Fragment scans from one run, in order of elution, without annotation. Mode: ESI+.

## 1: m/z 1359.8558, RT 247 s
184.0730|2,185.0421|3,226.0684|9,347.0941|8,365.1043|8,388.1209|7,832.6612|13,833.6642|5,834.6704|2,992.7127|3,993.6890|4,994.7136|52,995.7174|27,996.7269|11,1156.7705|3,1157.7523|2,1357.8324|6,1359.8503|100

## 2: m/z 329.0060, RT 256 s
55.0550|1,59.9909|26,72.0813|5,88.0220|91,89.0253|5,90.0177|6,116.0530|100,117.0571|8,118.0487|9,201.9418|2,230.9627|2,283.2618|1,299.9660|2,327.0068|3,327.3810|8,329.0049|36

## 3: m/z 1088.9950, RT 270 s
81.0703|1,124.9378|1,184.0738|1,1086.9773|1,1088.9906|100

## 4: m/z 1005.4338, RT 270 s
72.0813|4,86.0970|2,88.0219|62,89.0252|1,116.0530|100,117.0564|3,118.0482|1,124.9376|1,184.0734|2,229.9722|10,231.9705|1,252.9884|1,358.9793|89,359.9821|9,360.9766|24,1003.7336|1

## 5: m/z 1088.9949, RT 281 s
81.0705|1,124.9377|1,167.9793|1,184.0739|1,444.0313|1,1086.9717|2,1088.9910|100

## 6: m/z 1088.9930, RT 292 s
86.0969|1,124.9372|1,167.9792|1,184.0734|1,1086.9562|2,1088.9907|100

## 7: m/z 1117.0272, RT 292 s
86.0967|1,93.0701|1,124.9367|1,146.9816|1,184.0737|1,371.2344|1,692.4493|1,763.7137|1,782.5750|1,847.5719|1,1034.1262|1,1115.0087|11,1117.0222|100

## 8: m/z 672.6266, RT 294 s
55.0551|4,57.0707|5,67.0548|3,69.0703|4,81.0704|5,184.0741|6,291.9132|4,311.2578|7,406.2527|3,670.6086|5,670.9550|4,672.6272|100

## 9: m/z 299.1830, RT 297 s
55.0548|1,57.0704|1,59.9907|8,69.0704|2,71.0863|2,81.0706|2,88.0219|38,89.0598|2,95.0858|2,97.1018|1,109.0759|2,116.0529|41,118.0487|2,136.0614|3,184.8892|3,253.1773|3,282.2777|2,299.1822|100

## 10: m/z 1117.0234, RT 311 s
79.0549|1,86.0971|1,124.9377|2,146.9817|1,184.0741|1,305.1321|1,649.1000|1,776.5604|1,847.5883|1,1115.0051|18,1117.0214|100

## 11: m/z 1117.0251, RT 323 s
124.9376|1,167.9799|1,676.6407|1,682.6579|1,1114.8027|1,1115.0070|12,1117.0217|100

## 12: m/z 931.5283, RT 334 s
67.0548|2,69.0705|2,81.0704|3,86.0969|2,95.0859|2,124.9375|11,142.9480|4,146.9816|2,167.9794|3,268.9793|6,286.9897|100,287.9930|6,305.0006|3,465.2346|3,485.2028|3,796.5117|3,929.7459|3,931.5181|19

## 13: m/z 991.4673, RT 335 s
90.9770|3,124.9375|20,164.9299|14,198.9741|70,286.9890|3,300.9220|11,334.9663|4,461.2034|100,462.2068|19,463.2177|10,465.2343|9,553.2503|3,637.1877|30,638.1917|5,769.4692|3,856.5023|9,924.4877|5,991.4638|44

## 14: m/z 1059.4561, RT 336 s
90.9770|7,124.9375|17,164.9299|20,174.9529|12,198.9742|65,200.9520|6,226.9515|8,300.9225|11,461.2034|100,462.2067|18,463.2164|8,465.2354|5,582.8760|6,637.1879|16,991.4641|69,992.4684|30,993.4730|11,1059.4524|7

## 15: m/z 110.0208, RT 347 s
77.9993|14,78.9994|19,79.9972|5,87.0045|23,88.0047|100,89.0024|23,97.0099|16,98.0076|6,98.0135|2,100.0122|1

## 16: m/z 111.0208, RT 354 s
68.9939|2,70.0293|4,72.9377|4,77.9993|59,78.9994|10,79.9972|5,86.0070|1,87.0045|100,88.0047|68,89.0024|23,96.0089|6,97.0100|11,98.0075|1

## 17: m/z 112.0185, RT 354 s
70.0294|14,70.0657|2,72.9378|12,77.9993|39,78.9995|18,79.9971|5,86.0715|3,87.0045|68,88.0047|100,89.0023|38,90.0012|7,90.9481|4,91.0015|3,96.0091|10,97.0098|16,98.0075|10,101.0104|2,110.0719|2

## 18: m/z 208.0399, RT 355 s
67.0548|2,68.9433|2,70.0657|1,84.9602|100,93.0701|1,95.0858|1,102.9706|5,115.9643|22,116.9723|4,117.9596|8,125.9863|26,133.9751|2,143.9967|10,149.0598|1,155.9745|2,156.9904|2,165.9911|2,167.0126|4

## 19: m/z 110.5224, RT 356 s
68.9940|4,72.9376|3,77.0017|3,77.9993|56,78.9995|7,79.9972|3,86.0070|7,87.0045|100,88.0047|38,89.0025|13,90.0083|1,90.9482|1,96.0097|5,97.0098|8,98.0076|3,99.0139|3,108.9585|1

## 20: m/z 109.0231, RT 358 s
68.9941|2,72.9377|4,77.0017|4,77.9993|60,86.0068|7,87.0045|100,88.0046|12,90.9481|2,96.0096|4,97.0097|2,99.0133|2

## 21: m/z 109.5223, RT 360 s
68.9941|2,72.9376|3,77.0015|3,77.9993|53,78.9992|4,86.0067|6,87.0045|100,88.0046|17,90.9481|2,96.0098|4,97.0100|3

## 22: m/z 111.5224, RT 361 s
68.9939|1,70.0293|4,70.0657|2,72.9375|4,77.9993|64,78.9994|4,87.0045|100,88.0046|25,89.0023|12,90.9480|3,96.0093|6,97.0099|4,98.0076|1,110.0205|3

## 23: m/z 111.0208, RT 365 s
70.0294|2,72.9377|4,77.9993|65,78.9993|3,86.0068|2,87.0045|100,88.0046|19,89.0023|8,90.9480|2,96.0088|4,97.0098|4,98.0077|1,99.0140|2

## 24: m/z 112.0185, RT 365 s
68.9936|2,70.0294|8,70.9424|2,72.9377|26,77.9993|49,78.9995|10,79.9972|2,86.0715|2,87.0045|100,88.0046|39,89.0023|14,90.0085|1,90.9481|4,96.0091|7,97.0100|8,98.0075|2,99.0137|2

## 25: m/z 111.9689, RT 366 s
53.9470|1,55.9349|1,70.0293|10,70.9420|2,72.9376|24,77.9993|47,78.9993|6,79.9971|2,86.0719|2,87.0045|100,88.0046|37,89.0025|14,90.0011|1,90.9479|7,96.0090|9,97.0098|10,99.0131|2,110.0208|2

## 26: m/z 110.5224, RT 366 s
68.9940|2,72.9375|3,77.0016|3,77.9993|57,78.9993|3,79.9972|2,86.0069|6,87.0045|100,88.0047|14,89.0025|5,90.9482|2,96.0098|3,97.0101|3,99.0139|2

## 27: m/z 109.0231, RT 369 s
68.9939|1,72.9377|3,77.0017|3,77.9993|55,86.0068|5,87.0045|100,88.0047|4,90.0085|1,90.9482|2,96.0096|4,99.0137|1

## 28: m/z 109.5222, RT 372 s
72.9377|3,77.0017|3,77.9993|57,78.9995|2,86.0068|6,87.0045|100,88.0047|8,90.9480|3,96.0096|4,97.0098|2,99.0137|1

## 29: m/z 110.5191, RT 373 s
70.9423|2,72.9376|4,77.0016|2,77.9993|47,78.9994|3,86.0069|6,87.0044|100,88.0046|9,89.0022|4,90.9481|2,96.0096|5,97.0099|2

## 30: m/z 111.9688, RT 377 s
55.9350|1,70.0292|4,70.0656|1,70.9424|2,72.9377|35,77.9993|49,78.9995|4,87.0045|100,88.0046|26,89.0024|9,90.9481|5,96.0091|7,97.0101|4

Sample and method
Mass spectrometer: Q Exactive Plus
Study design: Large intestine tissue from mice infected with Trypanosoma cruzi (acute stage) or uninfected was profiled by untargeted metabolomics. Infected mice were treated for 10 days with carnitine, benznidazole or vehicle to see how treatment changes the gut metabolome.
Sample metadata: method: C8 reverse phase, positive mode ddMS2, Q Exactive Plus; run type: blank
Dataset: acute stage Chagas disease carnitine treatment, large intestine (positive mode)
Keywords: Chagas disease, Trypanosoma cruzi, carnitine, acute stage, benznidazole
